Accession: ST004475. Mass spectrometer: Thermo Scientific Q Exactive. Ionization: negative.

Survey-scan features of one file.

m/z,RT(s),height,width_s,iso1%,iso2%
236.903,573,4.5e4,8,-,-
220.943,573,4.4e4,12,-,-
397.890,573,4.3e4,10,-,-
93.035,574,4.8e4,6,-,-
132.946,574,4.0e4,17,-,-
289.115,575,4.1e4,12,-,-
312.172,575,3.7e4,3,-,-
194.860,576,1.7e5,9,-,-
140.964,576,1.6e5,6,-,-
115.004,576,8.9e4,7,-,-
176.861,576,8.0e4,8,-,-
123.858,576,5.1e4,11,-,-
300.909,576,4.5e4,15,-,-
159.965,577,3.5e5,52,-,-
98.956,577,1.1e5,18,-,-
122.966,577,4.0e4,14,-,-
178.884,579,1.2e5,24,-,-
118.993,579,3.8e4,32,-,-
604.069,579,3.5e4,5,-,-
176.861,579,4.9e4,7,-,-
123.947,579,4.2e4,6,-,-
289.512,580,1.1e5,6,27,-
294.872,580,3.9e4,8,-,-
402.995,580,3.5e5,6,9,-
194.860,580,9.3e4,7,-,-
630.818,580,4.2e4,11,-,-
601.009,580,4.1e4,5,-,-
113.025,581,1.3e5,8,-,-
99.006,581,9.8e4,8,-,-
323.029,581,5.1e4,5,-,-
136.892,581,3.7e4,13,-,-
140.963,582,1.7e5,2,-,-
175.025,582,8.0e4,8,-,-
262.032,582,5.8e4,9,-,-
119.017,582,3.0e5,8,-,-
194.900,582,1.1e5,24,-,-
259.022,583,2.1e5,8,-,-
265.042,583,1.7e5,8,-,-
99.926,583,8.8e4,11,-,-
356.999,583,4.0e4,8,-,-
